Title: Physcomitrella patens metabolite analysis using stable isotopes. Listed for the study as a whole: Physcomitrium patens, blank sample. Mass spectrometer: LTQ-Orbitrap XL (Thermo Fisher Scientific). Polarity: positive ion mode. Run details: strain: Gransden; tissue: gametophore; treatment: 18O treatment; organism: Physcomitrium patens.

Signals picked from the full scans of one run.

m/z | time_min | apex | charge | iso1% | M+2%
311.112 | 24.76 | 2.4e4 | - | - | -
658.310 | 24.76 | 2.2e4 | 1 | 36 | 28
682.333 | 24.87 | 1.6e4 | 1 | 29 | 72
712.306 | 24.90 | 2.1e4 | 1 | 30 | 82
710.302 | 24.90 | 1.8e4 | 1 | 38 | -
102.091 | 24.94 | 1.4e5 | - | - | -
341.243 | 25.02 | 3.0e4 | - | - | -
199.180 | 25.06 | 3.5e4 | - | - | -
422.670 | 25.06 | 1.8e4 | 2 | 56 | -
423.673 | 25.06 | 1.8e4 | - | - | -
368.191 | 25.11 | 5.6e4 | 1 | 15 | -
110.020 | 25.15 | 7.5e4 | - | - | -
172.153 | 25.15 | 1.6e4 | - | - | -
149.045 | 25.19 | 1.3e5 | - | - | -
244.263 | 25.19 | 5.4e4 | - | - | -
418.244 | 25.19 | 3.5e4 | - | - | -
213.148 | 25.19 | 2.2e4 | - | - | -
375.201 | 25.19 | 2.0e4 | - | - | -
392.228 | 25.19 | 2.0e4 | - | - | -
158.961 | 25.23 | 1.1e5 | - | - | -
187.115 | 25.23 | 1.8e4 | - | - | -
557.259 | 25.32 | 6.7e4 | 1 | 30 | 73
666.333 | 25.32 | 2.2e4 | 1 | 32 | 81
322.165 | 25.32 | 2.1e4 | - | - | -
561.268 | 25.32 | 2.0e4 | 1 | 31 | -
474.233 | 25.36 | 8.6e4 | 1 | 20 | 21
191.143 | 25.36 | 6.8e4 | 1 | 9 | -
439.196 | 25.36 | 4.6e4 | 1 | 31 | -
244.264 | 25.40 | 1.2e5 | 1 | 15 | 23
287.055 | 25.40 | 1.0e5 | 1 | 13 | -
289.059 | 25.40 | 4.0e4 | 1 | 15 | 22
327.228 | 25.40 | 1.6e4 | - | - | -
306.999 | 25.44 | 4.2e4 | 1 | 9 | 6
357.062 | 25.44 | 3.0e4 | 1 | 18 | 12
302.020 | 25.44 | 2.8e4 | 1 | 11 | -
158.003 | 25.49 | 1.3e5 | - | - | -
190.071 | 25.49 | 8.8e4 | 1 | 5 | 4
167.055 | 25.49 | 4.1e4 | - | - | -
386.015 | 25.49 | 2.7e4 | 1 | 21 | -
150.044 | 25.49 | 2.2e4 | - | - | -
